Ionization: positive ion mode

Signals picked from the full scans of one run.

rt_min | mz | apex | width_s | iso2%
16.68 | 167.039 | 4.5e1 | 4 | -
16.68 | 662.659 | 3.3e1 | 10 | -
16.68 | 512.527 | 2.7e1 | 13 | -
16.68 | 690.694 | 2.6e1 | 10 | -
16.68 | 647.626 | 2.5e1 | 4 | -
16.68 | 706.554 | 1.3e1 | 4 | -
16.68 | 560.526 | 2.1e1 | 4 | -
16.68 | 577.543 | 2.1e1 | 5 | -
16.68 | 611.631 | 1.7e1 | 5 | -
16.68 | 587.539 | 1.7e1 | 2 | -
16.68 | 519.452 | 1.5e1 | 5 | -
16.68 | 635.451 | 1.3e1 | 5 | -
16.69 | 553.559 | 2.7e1 | 9 | -
16.69 | 628.574 | 2.3e1 | 5 | -
16.69 | 473.349 | 1.9e1 | 8 | -
16.69 | 719.557 | 1.6e1 | 8 | -
16.70 | 579.577 | 2.5e1 | 3 | -
16.70 | 637.639 | 2.2e1 | 5 | -
16.70 | 575.545 | 2.2e1 | 5 | -
16.70 | 539.537 | 2.1e1 | 4 | -
16.70 | 599.534 | 2.0e1 | 6 | -
16.71 | 638.656 | 3.2e1 | 6 | -
16.71 | 588.560 | 2.9e1 | 3 | -
16.71 | 551.537 | 2.4e1 | 5 | -
16.71 | 672.642 | 2.1e1 | 5 | -
16.71 | 327.258 | 1.9e1 | 7 | -
16.71 | 265.965 | 1.2e1 | 5 | -
16.72 | 338.351 | 3.9e1 | 4 | -
16.72 | 650.651 | 3.5e1 | 4 | -
16.72 | 684.652 | 2.5e1 | 4 | -
16.72 | 521.488 | 1.6e1 | 3 | -
16.72 | 427.322 | 1.4e1 | 4 | -
16.73 | 647.635 | 3.0e1 | 4 | -
16.73 | 676.679 | 2.9e1 | 13 | -
16.73 | 443.336 | 2.3e1 | 4 | -
16.73 | 587.525 | 2.1e1 | 5 | -
16.73 | 651.675 | 1.6e1 | 3 | -
16.73 | 674.662 | 2.6e1 | 5 | -
16.73 | 619.614 | 2.1e1 | 3 | -
16.73 | 541.552 | 1.9e1 | 8 | -
16.73 | 645.624 | 1.9e1 | 7 | -
16.73 | 493.441 | 1.6e1 | 5 | -
16.73 | 643.605 | 1.5e1 | 5 | -
16.73 | 761.580 | 1.2e1 | 10 | -
16.74 | 604.579 | 4.8e1 | 10 | -
16.74 | 112.091 | 2.0e1 | 10 | -
16.74 | 585.507 | 2.0e1 | 3 | -
16.74 | 341.275 | 1.7e1 | 9 | -
16.74 | 124.089 | 1.7e1 | 9 | -
16.74 | 627.582 | 1.3e1 | 5 | -
16.75 | 512.518 | 2.2e1 | 6 | -
16.75 | 339.345 | 1.7e1 | 3 | -
16.76 | 620.616 | 5.5e1 | 26 | -
16.76 | 632.619 | 4.4e1 | 12 | -
16.76 | 634.642 | 4.3e1 | 6 | -
16.76 | 554.577 | 3.1e1 | 4 | -
16.76 | 406.332 | 3.0e1 | 6 | -
16.76 | 547.501 | 2.4e1 | 6 | -
16.76 | 712.664 | 1.9e1 | 10 | -
16.76 | 692.696 | 1.8e1 | 6 | -
16.77 | 576.549 | 4.3e1 | 6 | -
16.77 | 540.545 | 3.9e1 | 5 | -
16.77 | 678.686 | 3.4e1 | 5 | -
16.77 | 621.628 | 2.8e1 | 5 | -
16.77 | 569.582 | 2.5e1 | 5 | -
16.77 | 686.651 | 2.4e1 | 3 | -
16.77 | 702.684 | 2.0e1 | 3 | -
16.77 | 570.601 | 1.9e1 | 9 | -
16.77 | 506.476 | 1.6e1 | 7 | -
16.77 | 691.504 | 1.3e1 | 3 | -
16.78 | 568.589 | 5.6e1 | 17 | -
16.78 | 415.290 | 3.6e1 | 4 | -
16.78 | 313.240 | 3.3e1 | 5 | -
16.78 | 522.499 | 2.4e1 | 4 | -
16.78 | 670.644 | 1.8e1 | 6 | -
16.78 | 136.024 | 1.3e1 | 16 | -
16.79 | 664.671 | 3.3e1 | 12 | -
16.79 | 563.539 | 2.4e1 | 5 | -
16.79 | 619.625 | 2.3e1 | 6 | -
16.79 | 617.589 | 1.8e1 | 5 | -
16.79 | 584.619 | 1.6e1 | 6 | -
16.79 | 626.651 | 1.6e1 | 5 | -
16.79 | 630.594 | 4.3e1 | 12 | -
16.79 | 550.541 | 3.8e1 | 4 | -
16.79 | 524.526 | 3.5e1 | 5 | -
16.79 | 546.495 | 2.6e1 | 7 | -
16.79 | 399.315 | 2.6e1 | 14 | -
16.79 | 666.707 | 1.8e1 | 5 | -
16.79 | 626.555 | 1.6e1 | 5 | -
16.79 | 721.503 | 1.1e1 | 3 | -
16.80 | 580.592 | 5.3e1 | 9 | -
16.80 | 662.674 | 2.8e1 | 3 | -
16.80 | 588.543 | 2.8e1 | 5 | -
16.80 | 663.481 | 2.7e1 | 4 | -
16.80 | 532.485 | 2.1e1 | 3 | -
16.80 | 492.468 | 1.7e1 | 5 | -
16.80 | 689.707 | 1.1e1 | 5 | -
16.81 | 590.569 | 5.0e1 | 8 | -
16.81 | 638.670 | 2.5e1 | 6 | -
16.81 | 572.511 | 2.0e1 | 4 | -
